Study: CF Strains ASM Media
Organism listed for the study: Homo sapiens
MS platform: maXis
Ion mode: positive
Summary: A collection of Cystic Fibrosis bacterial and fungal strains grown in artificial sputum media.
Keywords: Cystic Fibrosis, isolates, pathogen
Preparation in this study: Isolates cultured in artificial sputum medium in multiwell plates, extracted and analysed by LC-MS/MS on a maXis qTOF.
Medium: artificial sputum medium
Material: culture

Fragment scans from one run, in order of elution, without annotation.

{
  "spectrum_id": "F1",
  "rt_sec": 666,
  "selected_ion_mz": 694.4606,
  "mz": [253.2735,293.2574,311.2918,435.1767,471.2628,521.6099,549.3125,550.5027,551.4980,565.3088,566.3112,603.3625,604.3527,621.3752,660.4199,677.4271,678.4421,691.4464],
  "intensity": [27,21,20,28,23,23,27,22,26,45,47,26,22,100,26,77,47,46]
}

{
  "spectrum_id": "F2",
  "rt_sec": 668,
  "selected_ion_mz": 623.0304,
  "mz": [123.1140,206.1208,211.2118,223.0919,264.2672,282.2844,284.2959,300.2794,540.0110,576.5857,593.0256,604.5898,619.5406,620.3668,620.4750,621.4114,621.4515,623.0297],
  "intensity": [22,23,25,24,100,38,23,27,33,26,27,30,34,35,31,50,45,63]
}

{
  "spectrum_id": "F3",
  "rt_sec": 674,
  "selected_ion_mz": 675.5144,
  "mz": [95.0840,133.1407,252.2654,282.2789,295.1975,301.2392,335.2162,336.2251,351.2499,391.2525,393.2564,577.5162,616.5615,622.5153,635.4622,671.6722,673.5004,675.5149],
  "intensity": [15,14,14,14,14,16,17,15,14,16,21,20,18,14,14,16,16,100]
}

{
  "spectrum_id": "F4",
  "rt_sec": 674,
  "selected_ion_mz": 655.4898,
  "mz": [97.0675,100.0731,116.0928,136.1159,175.1645,268.2789,317.2054,319.2241,320.2342,339.2854,352.3011,373.2309,375.2705,576.1034,588.5442,596.3792,653.4700,655.4897],
  "intensity": [5,6,5,5,6,5,6,9,6,6,5,6,6,5,7,10,7,100]
}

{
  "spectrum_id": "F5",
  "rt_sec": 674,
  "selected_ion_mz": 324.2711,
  "mz": [99.0137,112.0212,112.0401,154.0679,156.0829,172.0894,181.0190,183.1219,186.2230,199.0645,201.0495,226.0827,249.7489,250.1006,252.1769,282.3317,296.7569,324.2705],
  "intensity": [15,10,10,10,11,9,12,13,7,7,11,10,10,12,12,9,13,100]
}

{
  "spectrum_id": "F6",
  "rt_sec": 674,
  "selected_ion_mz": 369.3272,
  "mz": [77.0386,95.0888,130.0803,133.0993,144.0485,146.0620,158.0822,171.0890,185.9870,186.0548,247.2452,250.0569,255.1878,256.1000,320.2930,324.3255,325.3360,369.3244],
  "intensity": [16,18,13,11,13,13,12,15,11,11,13,11,13,11,11,20,13,100]
}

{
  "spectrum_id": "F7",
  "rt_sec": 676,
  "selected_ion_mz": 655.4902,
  "mz": [93.0730,134.0919,161.1322,201.1735,221.2015,311.3099,317.2071,317.2832,319.2272,321.2614,341.3069,369.2299,373.2312,375.2557,516.3430,588.5374,653.4724,655.4904],
  "intensity": [5,5,7,4,4,4,10,4,4,4,4,4,6,6,4,7,6,100]
}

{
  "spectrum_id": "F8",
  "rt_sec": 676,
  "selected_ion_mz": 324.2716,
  "mz": [95.0859,97.0616,98.0059,99.0116,101.1278,112.0211,164.0853,174.9199,180.0681,186.0656,212.0677,215.0540,224.1503,233.9054,258.1304,273.0963,322.1991,324.2707],
  "intensity": [7,8,7,22,9,22,7,9,9,8,9,6,9,6,8,6,8,100]
}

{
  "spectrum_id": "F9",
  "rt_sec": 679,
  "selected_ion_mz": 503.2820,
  "mz": [111.1161,126.0291,143.0838,163.0479,257.2591,268.8489,295.1749,408.3985,412.2924,422.3754,447.2220,457.2807,458.2856,465.3394,500.3698,501.3394,501.5460,503.2834],
  "intensity": [9,12,9,10,9,11,10,8,12,10,9,14,13,9,8,15,8,100]
}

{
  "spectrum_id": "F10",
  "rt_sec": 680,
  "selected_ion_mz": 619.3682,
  "mz": [139.1454,221.1456,233.1766,260.8493,261.2154,262.2534,264.2648,265.2688,280.2709,282.2797,355.8437,381.2246,413.9871,477.9888,540.0079,558.0228,595.6866,619.3680],
  "intensity": [33,32,28,29,29,80,56,34,36,47,29,29,36,54,58,32,30,100]
}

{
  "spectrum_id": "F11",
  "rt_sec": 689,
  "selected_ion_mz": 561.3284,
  "mz": [177.1327,181.0458,199.0702,262.2530,279.3471,282.2706,299.3000,300.7530,313.1894,457.3685,459.2835,479.4197,529.7407,550.4266,559.3809,559.5120,559.6619,561.3225],
  "intensity": [18,14,13,25,12,12,14,12,12,14,14,17,12,12,72,100,12,68]
}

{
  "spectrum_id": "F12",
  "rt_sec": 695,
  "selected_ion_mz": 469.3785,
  "mz": [121.1040,171.1390,196.9554,216.1281,223.2016,226.2501,281.1805,287.1821,298.3651,311.1872,335.2270,335.2671,341.1600,363.3332,394.2267,414.3131,422.2162,469.3730],
  "intensity": [88,59,72,88,60,65,72,56,80,55,65,83,52,76,49,83,69,100]
}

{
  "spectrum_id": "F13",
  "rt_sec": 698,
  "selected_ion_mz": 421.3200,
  "mz": [133.0901,158.9574,175.1170,181.0777,196.1035,197.0724,207.0920,211.0845,220.0941,236.1207,245.0339,252.2714,256.0871,291.1639,340.3965,419.1865,419.2657,421.3193],
  "intensity": [12,17,14,14,12,11,11,12,12,11,14,16,14,14,14,11,12,100]
}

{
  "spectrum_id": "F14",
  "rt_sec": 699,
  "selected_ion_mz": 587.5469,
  "mz": [90.9754,95.0917,177.1325,193.1215,208.8952,213.0442,286.1823,326.2830,369.7341,408.2377,444.2212,459.3047,508.2083,568.5844,585.4985,585.5415,585.5731,587.5489],
  "intensity": [12,13,11,12,10,10,10,12,10,12,11,10,10,11,16,14,10,100]
}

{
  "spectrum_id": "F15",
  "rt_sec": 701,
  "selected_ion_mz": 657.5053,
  "mz": [87.0449,148.9325,175.1591,186.8937,193.9901,219.0693,284.2657,318.2118,346.2422,378.3229,473.2159,563.5247,588.5468,602.4907,641.5401,654.5897,655.4963,657.5046],
  "intensity": [18,18,15,16,14,16,14,15,13,13,18,14,15,14,17,14,31,100]
}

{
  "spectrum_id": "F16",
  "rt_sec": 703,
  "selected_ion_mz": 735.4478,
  "mz": [138.9765,164.0081,184.0729,208.1348,233.0672,246.0465,265.2531,286.1801,288.1949,290.1679,293.2098,591.5374,597.4702,597.5410,634.5794,695.4655,733.4728,735.4482],
  "intensity": [16,23,30,16,14,15,14,21,35,19,14,20,24,15,16,21,17,100]
}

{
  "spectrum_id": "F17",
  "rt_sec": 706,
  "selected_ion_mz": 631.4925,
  "mz": [264.2697,265.1947,287.6910,313.2714,319.2230,350.2559,418.2516,474.3141,474.3920,475.3120,513.7626,530.3748,531.3790,537.2105,586.4377,587.4319,629.1140,631.4908],
  "intensity": [10,7,7,8,31,8,11,58,7,16,7,21,11,7,29,23,7,100]
}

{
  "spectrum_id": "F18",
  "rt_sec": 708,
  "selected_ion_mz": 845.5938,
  "mz": [184.0806,187.1517,203.1296,233.1640,258.1447,260.0757,260.1650,261.1709,263.1719,288.1900,354.9812,515.1464,550.3140,561.3459,576.4466,653.3547,751.4598,843.5529],
  "intensity": [7,6,7,6,12,6,100,21,6,7,6,6,5,7,6,6,6,6]
}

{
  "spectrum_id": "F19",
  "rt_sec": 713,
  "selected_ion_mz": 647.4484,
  "mz": [211.2089,262.2518,264.2694,265.2682,278.2451,283.2845,321.0442,479.3457,535.3342,576.4901,577.4971,591.3903,592.3944,608.4182,609.4261,644.3902,645.4838,647.4478],
  "intensity": [13,14,70,22,13,13,13,13,29,56,30,19,23,100,16,14,15,60]
}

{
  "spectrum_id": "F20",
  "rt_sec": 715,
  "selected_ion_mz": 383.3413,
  "mz": [130.0644,134.0965,135.1161,145.0762,158.0872,159.0932,162.9947,171.0905,173.1106,177.1723,186.1037,187.1220,241.1754,281.8009,307.2757,375.1088,381.3290,383.3405],
  "intensity": [3,4,4,3,6,6,5,10,5,4,4,3,4,3,3,4,4,100]
}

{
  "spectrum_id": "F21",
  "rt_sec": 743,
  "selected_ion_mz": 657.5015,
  "mz": [117.0908,230.1416,260.1591,273.0896,277.1054,312.1838,317.2132,373.2335,373.2783,375.2550,393.1143,503.3134,529.3743,599.5247,603.5323,631.5492,655.5710,657.5096],
  "intensity": [13,12,36,14,14,16,13,12,12,14,13,12,12,12,14,16,12,100]
}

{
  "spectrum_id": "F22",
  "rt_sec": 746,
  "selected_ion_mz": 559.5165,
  "mz": [139.0749,221.0596,228.9551,270.1837,285.2652,308.2940,331.0293,366.9837,419.1828,443.7064,503.2794,506.4760,514.4748,515.3202,517.3344,542.4943,557.3221,559.5228],
  "intensity": [33,23,33,21,28,28,40,21,21,21,24,32,22,50,29,24,25,100]
}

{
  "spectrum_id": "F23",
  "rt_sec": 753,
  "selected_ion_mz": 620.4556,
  "mz": [80.9457,107.0842,207.1323,265.2596,282.2854,289.9411,327.2644,477.9872,485.1473,506.2213,540.0010,557.9890,558.0219,560.5004,561.5066,562.5024,617.5618,618.8606],
  "intensity": [10,11,12,9,11,13,10,15,11,12,16,10,11,100,35,11,9,10]
}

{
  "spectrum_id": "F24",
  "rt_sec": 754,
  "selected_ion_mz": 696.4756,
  "mz": [87.0449,133.0880,231.1895,304.2726,311.2873,324.2113,329.1731,519.3108,552.3732,560.5004,560.6216,561.5014,562.5103,562.5218,640.5104,693.4057,694.6271,694.7002],
  "intensity": [9,6,7,7,9,8,7,6,7,100,7,57,9,6,6,6,6,8]
}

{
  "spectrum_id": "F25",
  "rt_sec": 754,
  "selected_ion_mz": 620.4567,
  "mz": [115.9687,198.0618,230.2504,254.2838,265.2758,311.2926,331.9585,341.2263,351.9806,357.1948,357.3451,384.9790,539.9975,560.5020,561.4997,562.5012,617.5112,618.6001],
  "intensity": [6,7,6,6,7,8,7,7,7,6,8,8,15,100,34,7,13,9]
}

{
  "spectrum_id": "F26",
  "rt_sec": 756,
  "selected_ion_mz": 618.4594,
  "mz": [80.9464,82.9455,167.0703,241.1044,282.2749,349.7090,374.9394,474.4228,503.2823,540.0200,549.9553,560.4975,561.5071,562.5024,573.3584,615.5873,616.5769,616.5908],
  "intensity": [12,10,10,10,14,10,10,15,11,18,12,100,21,11,10,13,17,14]
}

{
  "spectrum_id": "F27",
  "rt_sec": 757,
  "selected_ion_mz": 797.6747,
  "mz": [150.9063,251.1394,252.2779,258.1477,259.1494,260.1655,261.1671,264.2737,449.3645,497.3332,524.3372,560.5003,561.5062,562.5027,590.5808,644.3472,793.4937,793.9937],
  "intensity": [9,10,9,18,9,100,23,10,9,9,9,46,20,13,9,9,10,9]
}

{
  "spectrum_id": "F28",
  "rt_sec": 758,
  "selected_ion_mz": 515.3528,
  "mz": [88.0791,115.9644,136.1068,150.1114,162.0547,269.2405,270.2493,274.2723,283.2655,284.2926,307.6907,344.1187,363.3638,387.1820,469.3150,470.4827,512.5203,515.3545],
  "intensity": [12,13,11,13,13,15,11,11,17,12,13,12,12,13,13,14,14,100]
}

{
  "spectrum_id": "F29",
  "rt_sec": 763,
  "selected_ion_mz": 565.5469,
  "mz": [109.1078,123.1150,167.8476,213.1175,242.2794,262.2607,263.2526,264.2349,264.2706,265.2738,280.2721,282.2809,283.2875,284.2954,310.3074,378.9968,562.3336,563.5375],
  "intensity": [11,8,9,8,10,12,11,9,100,36,13,30,12,12,17,10,11,10]
}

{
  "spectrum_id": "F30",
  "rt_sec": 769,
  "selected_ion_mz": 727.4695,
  "mz": [80.9463,203.1228,233.1701,261.1773,269.0282,313.1961,356.1545,429.2748,573.3439,581.6654,664.4707,667.4875,685.4349,686.4370,687.4437,698.9593,724.5359,725.5305],
  "intensity": [11,12,10,11,19,11,12,12,13,11,14,11,100,71,26,13,10,13]
}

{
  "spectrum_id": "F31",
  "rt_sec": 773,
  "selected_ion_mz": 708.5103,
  "mz": [120.9707,184.0782,382.3781,495.2688,496.2711,551.3289,552.3290,554.3231,607.3235,607.3873,607.4636,608.3967,609.3962,663.4551,664.4589,705.4763,706.4411,706.6359],
  "intensity": [13,17,11,65,13,85,35,13,11,100,12,50,13,59,33,12,17,12]
}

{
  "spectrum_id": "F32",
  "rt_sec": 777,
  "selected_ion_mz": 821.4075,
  "mz": [133.0831,145.0928,157.1250,158.1474,158.1782,159.0998,161.0588,162.1061,184.0778,207.9939,310.2302,314.2028,319.2048,322.8627,685.4335,686.4319,687.4419,726.4453],
  "intensity": [13,15,17,15,14,13,14,14,12,12,13,14,15,13,100,68,24,12]
}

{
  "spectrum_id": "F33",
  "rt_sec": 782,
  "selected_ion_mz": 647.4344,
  "mz": [135.0003,215.1121,252.2659,252.2903,264.2674,265.2727,268.2624,280.2578,282.2843,283.3076,336.9687,343.2153,379.0806,415.3614,443.2957,588.5315,589.5253,647.4440],
  "intensity": [11,16,21,10,100,10,10,10,27,12,12,12,11,11,10,12,12,50]
}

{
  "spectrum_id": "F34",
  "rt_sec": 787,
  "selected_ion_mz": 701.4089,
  "mz": [104.1080,135.1136,139.1171,184.0725,184.0996,184.9042,185.0784,206.1320,267.2607,329.1620,498.2867,563.5035,579.5341,637.4628,669.4276,676.4561,698.4526,701.4101],
  "intensity": [12,11,12,100,11,12,19,13,11,10,11,18,11,11,11,11,21,24]
}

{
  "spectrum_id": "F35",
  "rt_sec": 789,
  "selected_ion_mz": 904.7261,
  "mz": [119.1193,242.2836,243.2888,244.2990,246.1474,246.2399,247.1654,265.1752,286.9901,299.0590,438.9456,493.3425,608.3750,620.6812,663.4479,740.3741,762.5006,832.6022],
  "intensity": [9,100,25,9,9,9,12,11,12,9,8,8,12,8,26,9,23,10]
}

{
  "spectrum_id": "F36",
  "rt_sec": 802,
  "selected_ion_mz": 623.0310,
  "mz": [103.0075,168.0067,269.9450,271.9868,301.2112,311.9975,331.9584,357.6753,380.2425,391.9680,411.9693,413.9829,419.7727,475.9889,477.9875,540.0029,558.0274,623.0318],
  "intensity": [14,16,25,14,15,29,23,15,16,14,15,20,15,18,20,67,19,100]
}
